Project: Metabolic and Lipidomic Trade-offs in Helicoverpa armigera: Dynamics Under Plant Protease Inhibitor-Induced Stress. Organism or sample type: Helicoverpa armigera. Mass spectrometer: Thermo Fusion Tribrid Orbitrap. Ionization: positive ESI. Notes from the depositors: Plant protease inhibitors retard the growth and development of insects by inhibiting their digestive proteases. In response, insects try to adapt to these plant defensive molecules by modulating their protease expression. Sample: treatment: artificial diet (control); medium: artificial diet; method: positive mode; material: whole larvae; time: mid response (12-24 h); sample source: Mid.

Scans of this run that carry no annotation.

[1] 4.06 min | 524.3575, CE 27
104.106 <25> 105.110 <8> 167.979 <4> 184.072 <100> 185.076 <37> 186.076 <26>
339.287 <10> 463.217 <10> 506.348 <8> 524.358 <14>

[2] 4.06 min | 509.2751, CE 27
173.498 <2> 360.185 <1> 361.188 <1> 509.275 <100>

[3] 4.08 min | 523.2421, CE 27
86.096 <2> 104.106 <23> 105.110 <5> 184.072 <100> 185.076 <24> 340.291 <1>
505.345 <7> 523.242 <17>

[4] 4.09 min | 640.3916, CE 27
80.016 <1> 84.080 <2> 102.035 <1> 111.091 <28> 154.816 <1> 156.112 <100>
181.833 <1> 388.955 <1> 524.269 <1>

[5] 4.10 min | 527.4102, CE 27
89.059 <8> 133.085 <11> 134.088 <2> 165.090 <3> 256.262 <33> 257.265 <36>
297.167 <2> 298.170 <3> 328.203 <2> 527.410 <100>

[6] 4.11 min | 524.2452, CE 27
104.106 <28> 105.110 <8> 167.978 <6> 184.072 <100> 185.076 <38> 186.076 <27>
339.287 <13> 463.217 <14> 506.347 <10> 524.246 <29>

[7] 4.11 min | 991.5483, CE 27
507.268 <100>

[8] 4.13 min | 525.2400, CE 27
104.106 <33> 167.979 <14> 184.072 <97> 185.076 <48> 186.076 <51> 187.080 <11>
340.289 <28> 464.220 <36> 507.351 <11> 525.239 <100>

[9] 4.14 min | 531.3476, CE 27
111.080 <6> 133.100 <100> 134.104 <47> 149.095 <23> 150.098 <9> 153.090 <10>
171.100 <22> 172.104 <9> 189.111 <22> 190.114 <9>

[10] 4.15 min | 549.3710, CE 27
86.096 <5> 104.106 <38> 105.110 <8> 124.999 <2> 184.072 <100> 185.076 <21>
399.894 <2> 407.997 <2> 531.361 <8> 549.371 <14>

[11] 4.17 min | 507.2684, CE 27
359.181 <2> 507.268 <100>

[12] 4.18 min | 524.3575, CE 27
104.106 <25> 105.110 <8> 167.979 <5> 184.072 <100> 185.076 <38> 186.076 <25>
339.287 <11> 463.216 <14> 506.347 <10> 524.358 <13>

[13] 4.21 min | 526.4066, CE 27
89.059 <48> 133.085 <64> 177.111 <18> 197.080 <3> 239.147 <4> 256.262 <76>
283.173 <4> 297.168 <7> 327.199 <29> 526.407 <100>

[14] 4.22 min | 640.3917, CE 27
84.080 <2> 111.091 <31> 148.817 <2> 148.829 <2> 148.839 <4> 148.850 <3>
148.870 <2> 156.112 <100> 293.209 <2> 524.270 <2>

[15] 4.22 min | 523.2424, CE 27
86.096 <3> 104.106 <21> 105.110 <5> 184.072 <100> 185.076 <23> 505.345 <7>
523.242 <11>

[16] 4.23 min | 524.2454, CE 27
104.106 <24> 105.110 <9> 167.979 <5> 184.072 <100> 185.076 <40> 186.076 <25>
339.287 <17> 463.217 <16> 506.348 <8> 524.244 <10>

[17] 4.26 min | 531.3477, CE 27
111.080 <6> 133.100 <100> 134.104 <47> 149.095 <26> 150.098 <12> 153.090 <10>
171.100 <24> 172.104 <9> 189.111 <23> 190.114 <10>

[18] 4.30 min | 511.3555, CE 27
86.096 <3> 89.059 <5> 104.106 <39> 105.110 <10> 184.072 <100> 185.076 <23>
255.230 <3> 256.233 <3> 493.345 <13> 511.355 <19>

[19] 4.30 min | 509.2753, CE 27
173.501 <2> 361.186 <1> 453.214 <2> 509.275 <100>

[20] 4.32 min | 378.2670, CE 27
83.016 <3> 91.998 <2> 197.882 <2> 257.144 <2> 286.686 <2> 378.267 <100>

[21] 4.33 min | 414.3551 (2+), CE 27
85.028 <29> 99.570 <1> 153.278 <1> 173.502 <6> 220.932 <2> 253.251 <2>
254.235 <1> 278.891 <1> 355.282 <11> 414.355 <100>

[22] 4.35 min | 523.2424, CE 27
86.096 <2> 104.106 <23> 105.110 <5> 184.072 <100> 185.076 <23> 340.291 <1>
505.345 <7> 523.241 <2>

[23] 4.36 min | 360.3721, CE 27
88.075 <1> 106.086 <1> 342.362 <3> 360.372 <100>

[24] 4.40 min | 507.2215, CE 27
198.988 <25> 273.108 <17> 359.180 <100> 377.263 <17> 387.179 <73> 461.216 <31>

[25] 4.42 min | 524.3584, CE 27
104.106 <23> 105.110 <7> 167.979 <5> 184.072 <100> 185.076 <31> 186.076 <21>
339.287 <12> 463.216 <11> 506.348 <8> 524.358 <12>

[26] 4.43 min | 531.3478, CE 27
127.075 <4> 133.100 <100> 134.104 <38> 149.095 <19> 150.098 <8> 153.090 <9>
171.100 <21> 172.104 <5> 189.111 <18> 190.114 <7>

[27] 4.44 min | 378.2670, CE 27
113.096 <4> 134.117 <3> 255.230 <10> 351.686 <4> 378.267 <100>

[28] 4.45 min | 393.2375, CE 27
109.101 <6> 140.915 <5> 199.833 <5> 223.985 <6> 247.996 <6> 259.846 <6>
281.226 <7> 337.203 <8> 376.257 <100>

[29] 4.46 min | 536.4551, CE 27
104.106 <5> 184.072 <39> 219.173 <4> 220.176 <6> 256.262 <12> 257.265 <16>
258.268 <7> 265.251 <6> 339.287 <6> 536.454 <100>

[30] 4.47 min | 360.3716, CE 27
88.075 <1> 106.086 <1> 107.089 <1> 342.362 <3> 360.372 <100>

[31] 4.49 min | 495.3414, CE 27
82.031 <2> 128.867 <2> 165.895 <2> 178.820 <2> 201.845 <2> 256.962 <2>
354.306 <4> 391.288 <2> 477.331 <3> 495.341 <100>

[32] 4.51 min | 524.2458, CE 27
86.096 <3> 104.106 <20> 105.110 <5> 167.979 <3> 184.072 <100> 185.076 <23>
186.076 <12> 339.287 <15> 463.216 <11> 506.350 <5>

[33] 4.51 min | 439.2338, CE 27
89.059 <10> 133.085 <10> 134.089 <4> 239.148 <7> 240.152 <5> 319.172 <2>
319.192 <100> 337.203 <47> 393.231 <4> 406.336 <2>

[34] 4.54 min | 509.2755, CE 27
360.184 <1> 361.186 <1> 453.213 <2> 509.275 <100>

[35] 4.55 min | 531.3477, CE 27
111.080 <5> 133.100 <100> 134.104 <48> 149.095 <24> 150.099 <9> 153.090 <8>
171.101 <20> 172.104 <10> 189.111 <16> 190.114 <8>

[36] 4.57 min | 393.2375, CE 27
87.049 <5> 97.000 <5> 109.100 <5> 132.101 <5> 190.134 <5> 265.174 <5>
319.193 <6> 348.289 <5> 376.257 <100>

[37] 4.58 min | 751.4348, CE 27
94.929 <1> 103.976 <1> 230.980 <1> 326.107 <1> 328.833 <2> 408.971 <1>
417.273 <1> 497.762 <1> 537.327 <1> 751.434 <100>

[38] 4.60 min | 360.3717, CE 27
106.086 <1> 342.361 <3> 360.372 <100>

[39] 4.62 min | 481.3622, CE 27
269.239 <1> 309.297 <1> 339.287 <1> 340.290 <13> 407.718 <1> 452.301 <1>
481.362 <100>

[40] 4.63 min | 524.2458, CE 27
86.096 <2> 104.106 <12> 105.110 <4> 184.072 <100> 185.076 <12> 186.077 <9>
339.287 <10> 463.216 <9> 506.352 <5> 524.244 <3>

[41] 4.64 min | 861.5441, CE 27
184.072 <5> 377.263 <5> 406.920 <3> 406.951 <2> 507.268 <100> 521.140 <4>
629.516 <2> 665.133 <2> 730.907 <2> 794.515 <2>

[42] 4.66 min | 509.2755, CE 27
360.183 <1> 361.186 <1> 453.213 <2> 509.275 <100>

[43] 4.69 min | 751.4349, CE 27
83.096 <1> 328.832 <2> 751.435 <100>

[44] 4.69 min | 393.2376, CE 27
89.059 <6> 132.102 <7> 235.108 <6> 237.871 <6> 376.257 <100>

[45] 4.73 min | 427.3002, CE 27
85.028 <6> 86.031 <2> 97.045 <1> 146.982 <1> 266.255 <1> 368.286 <2>
405.666 <1> 405.698 <1> 405.730 <1> 427.300 <100>

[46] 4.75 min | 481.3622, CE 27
133.126 <1> 151.083 <1> 199.131 <1> 245.181 <1> 252.128 <1> 339.288 <3>
340.291 <14> 481.362 <100>

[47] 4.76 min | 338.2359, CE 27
81.069 <2> 83.085 <2> 95.085 <2> 97.100 <2> 111.079 <1> 111.116 <2>
149.095 <1> 149.131 <1> 321.313 <2> 338.236 <100>

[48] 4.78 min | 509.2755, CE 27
116.070 <1> 361.186 <1> 370.000 <1> 394.462 <1> 408.292 <1> 408.326 <1>
453.213 <2> 504.463 <1> 509.275 <100>

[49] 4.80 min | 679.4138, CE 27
679.277 <1> 679.304 <1> 679.413 <100> 679.522 <1> 679.551 <1>

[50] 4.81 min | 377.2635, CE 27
89.059 <8> 94.981 <3> 124.911 <3> 133.085 <4> 195.121 <4> 231.059 <3>
252.176 <4> 317.203 <5> 356.670 <3> 377.263 <100>

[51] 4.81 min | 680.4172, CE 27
184.071 <1> 495.262 <3> 551.325 <4> 607.387 <4> 663.450 <1> 680.417 <100>

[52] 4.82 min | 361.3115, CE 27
81.045 <100> 128.856 <81> 164.920 <77> 250.878 <79>

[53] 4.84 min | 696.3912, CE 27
133.085 <1> 277.215 <1> 288.920 <1> 298.792 <1> 405.681 <1> 429.433 <1>
485.355 <1> 530.795 <1> 534.589 <1> 696.391 <100>

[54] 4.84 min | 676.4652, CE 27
267.121 <81> 268.124 <83> 323.183 <71> 324.186 <100> 325.189 <61> 416.176 <60>
417.178 <54> 472.238 <45> 473.241 <56> 529.303 <80>

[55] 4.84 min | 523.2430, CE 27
86.096 <3> 104.106 <19> 105.110 <5> 184.072 <100> 185.076 <21> 406.916 <2>
407.056 <2> 482.823 <2> 505.345 <6> 523.242 <11>

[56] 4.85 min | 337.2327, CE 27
149.095 <1> 337.232 <100>

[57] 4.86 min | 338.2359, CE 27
81.069 <1> 83.085 <1> 95.085 <2> 97.100 <2> 107.084 <1> 109.100 <1>
121.100 <1> 303.302 <2> 321.312 <1> 338.236 <100>

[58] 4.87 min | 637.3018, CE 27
239.045 <2> 337.021 <8> 393.084 <11> 469.114 <8> 525.177 <46> 581.239 <100>
637.301 <15>

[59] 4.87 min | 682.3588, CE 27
146.981 <10> 341.303 <5> 393.085 <4> 487.276 <19> 525.177 <19> 546.351 <14>
553.330 <6> 581.239 <100> 609.392 <4> 637.301 <70>

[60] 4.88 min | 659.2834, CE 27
89.059 <1> 133.085 <1> 659.283 <100>
